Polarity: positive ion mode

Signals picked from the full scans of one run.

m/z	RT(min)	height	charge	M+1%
228.964	1.63	2.2e2	-	-
254.987	1.66	6.1e2	-	-
326.965	1.66	1.5e2	-	-
256.974	1.67	4.5e2	-	-
215.957	1.67	3.0e2	1	18
228.966	1.67	2.1e2	-	-
186.971	1.75	1.9e2	-	-
184.984	1.76	2.7e2	-	-
270.095	1.77	1.8e2	1	18
332.132	1.78	3.5e2	1	21
182.078	1.84	7.3e2	-	-
165.053	1.84	4.1e2	-	-
136.075	1.84	2.4e2	1	12
215.977	1.84	1.4e2	-	-
132.097	1.99	8.4e2	-	-
145.955	2.13	2.8e2	-	-
240.926	2.14	1.6e2	-	-
243.931	2.15	6.3e2	1	9
112.014	2.15	4.1e2	-	-
286.931	2.15	1.5e2	-	-
141.998	2.16	1.2e3	-	-
401.925	2.16	2.6e2	-	-
197.928	2.16	1.6e2	-	-
342.922	2.16	1.5e2	1	11
338.925	2.16	1.2e3	1	10
384.931	2.16	8.1e2	1	11
381.923	2.16	4.5e2	-	-
382.931	2.16	3.1e2	1	32
143.007	2.16	2.5e2	-	-
292.939	2.16	2.0e2	-	-
240.463	2.16	1.8e2	-	-
142.359	2.16	1.8e2	-	-
377.927	2.16	1.6e2	-	-
247.925	2.16	1.6e2	-	-
374.904	2.16	1.5e2	-	-
144.006	2.17	2.1e2	-	-
124.982	2.17	2.1e2	-	-
146.062	2.28	2.0e2	-	-
140.994	2.30	1.4e2	-	-
226.065	2.33	1.0e3	-	-
209.043	2.33	2.8e2	-	-
227.074	2.33	1.6e2	-	-
180.065	2.33	1.4e2	-	-
210.074	2.35	1.8e2	1	17
240.043	2.49	1.3e3	-	-
166.076	2.49	1.2e3	-	-
120.075	2.49	9.4e2	-	-
167.088	2.49	3.4e2	-	-
121.083	2.49	1.9e2	-	-
241.050	2.49	2.7e2	-	-
142.992	2.53	1.6e2	-	-
384.112	2.58	2.7e2	-	-
220.117	2.64	1.8e2	-	-
206.045	2.69	1.3e2	-	-
186.968	2.72	1.6e2	-	-
158.962	2.76	1.7e2	1	12
319.134	2.85	3.4e2	1	16
353.072	2.85	3.2e2	-	-
335.108	2.85	2.3e2	1	18
191.020	2.85	1.5e2	-	-
191.022	2.86	1.6e2	-	-
288.000	2.91	2.6e2	-	-
246.975	2.91	2.1e2	-	-
477.977	3.04	1.4e3	1	20
324.092	3.04	3.4e2	-	-
342.101	3.04	2.9e2	1	18
180.050	3.04	2.6e2	1	15
162.041	3.04	2.3e2	-	-
395.014	3.04	2.2e2	1	22
481.973	3.04	2.2e2	1	19
475.979	3.04	1.9e2	1	23
398.024	3.04	1.4e2	1	22
802.123	3.07	2.2e2	-	-
189.070	3.14	3.6e2	-	-
206.101	3.14	2.3e2	-	-
550.036	3.31	8.1e2	1	23
234.098	3.31	2.6e2	1	20
308.027	3.31	2.0e2	-	-
470.082	3.31	1.4e2	-	-
467.074	3.31	1.4e2	-	-
414.158	3.32	8.7e2	1	25
252.106	3.32	8.6e2	1	17
202.124	3.32	6.4e2	1	14
548.035	3.32	2.5e2	1	24
130.064	3.33	6.0e2	1	15
207.058	3.33	5.7e2	1	17
369.110	3.33	3.1e2	-	-
508.985	3.33	1.4e2	1	23
504.986	3.34	7.6e2	1	24
249.085	3.42	3.2e2	1	17
186.968	3.64	1.4e2	-	-
741.225	3.68	3.2e3	1	38
595.167	3.68	1.1e3	1	29
433.111	3.68	7.2e2	1	25
797.145	3.68	2.2e2	1	41
440.148	3.68	2.1e2	1	22
651.089	3.68	1.7e2	-	-
530.063	3.69	1.7e2	-	-
491.998	3.72	1.5e2	-	-
207.067	3.76	1.5e2	-	-
456.148	3.81	1.6e2	-	-
330.029	3.82	6.4e2	-	-
399.118	3.86	1.3e3	1	25
534.997	3.86	1.1e3	1	24
160.074	3.86	1.0e3	1	17
237.067	3.86	8.8e2	1	17
319.143	3.86	4.9e2	1	27
334.016	3.86	2.2e2	-	-
533.000	3.86	2.1e2	1	25
538.993	3.86	1.7e2	1	26
431.114	3.86	1.5e2	1	29
537.993	3.86	1.4e2	-	-
207.138	3.94	3.7e2	1	17
115.964	3.99	3.7e2	-	-
382.140	4.09	2.9e2	1	26
554.177	4.09	2.4e2	-	-
303.141	4.09	1.6e2	-	-
337.080	4.09	1.6e2	-	-
172.096	4.10	4.4e2	1	11
218.102	4.10	2.1e2	-	-
663.147	4.12	1.8e2	-	-
709.054	4.13	2.5e2	1	33
382.025	4.13	1.5e2	-	-
380.024	4.14	3.5e2	-	-
231.975	4.14	2.4e2	-	-
424.017	4.14	2.0e2	-	-
339.002	4.14	1.9e2	-	-
194.052	4.14	1.7e2	-	-
211.061	4.14	1.6e2	1	12
235.630	4.19	4.4e2	-	-
235.969	4.19	1.4e2	-	-
595.164	4.20	3.0e3	1	34
433.113	4.20	4.0e2	1	28
705.124	4.20	1.7e2	1	31
379.052	4.21	4.5e2	-	-
701.183	4.21	3.4e2	-	-
381.049	4.21	2.0e2	-	-
702.175	4.21	1.6e2	-	-
698.168	4.21	1.5e2	-	-
345.118	4.21	1.5e2	-	-
699.176	4.21	1.4e2	-	-
340.158	4.22	1.7e2	-	-
443.299	4.29	1.8e2	-	-
383.142	4.41	1.1e3	-	-
160.043	4.41	2.2e2	-	-
206.081	4.41	1.9e2	-	-
365.118	4.41	1.9e2	-	-
233.092	4.41	1.4e2	-	-
223.107	4.41	1.4e2	-	-
207.138	4.49	2.7e2	1	18
347.167	4.54	3.0e2	-	-
678.118	4.54	1.6e2	1	47
579.167	4.55	4.5e3	1	34
433.109	4.55	2.2e3	-	-
434.118	4.55	5.8e2	-	-
530.061	4.55	4.7e2	1	29
676.120	4.55	3.1e2	-	-
571.085	4.55	1.7e2	1	33
681.102	4.55	1.6e2	-	-
503.194	4.59	1.4e2	-	-
111.019	4.59	1.4e2	-	-
347.000	4.71	3.9e2	1	20
355.117	4.74	2.3e2	-	-
231.977	4.81	3.0e2	-	-
903.154	4.81	2.9e2	1	46
175.039	4.82	4.6e2	1	20
805.132	4.82	3.3e2	-	-
1070.176	4.82	3.2e2	1	68
695.155	4.82	1.9e2	1	52
436.025	4.82	1.7e2	-	-
340.075	4.83	1.3e3	-	-
208.069	4.83	1.2e3	-	-
225.073	4.83	1.0e3	-	-
735.089	4.83	8.4e2	-	-
740.088	4.83	8.1e2	-	-
207.486	4.83	8.1e2	-	-
1075.169	4.83	8.1e2	1	50
341.083	4.83	6.9e2	1	22
1417.257	4.83	6.7e2	1	66
339.069	4.83	6.5e2	-	-
703.150	4.83	6.3e2	1	36
207.981	4.83	6.1e2	1	20
323.075	4.83	5.8e2	1	21
319.028	4.83	3.8e2	-	-
207.688	4.83	3.7e2	-	-
396.038	4.83	3.4e2	-	-
207.804	4.83	3.3e2	-	-
355.067	4.83	3.1e2	-	-
681.166	4.83	3.1e2	1	39
1415.250	4.83	2.5e2	1	69
395.038	4.83	2.4e2	-	-
226.081	4.83	2.0e2	-	-
695.148	4.83	1.8e2	-	-
603.063	4.83	1.8e2	-	-
621.078	4.83	1.7e2	-	-
771.106	4.83	1.6e2	-	-
742.093	4.83	1.6e2	-	-
356.073	4.83	1.5e2	-	-
547.140	4.83	1.5e2	-	-
680.157	4.83	1.4e2	-	-
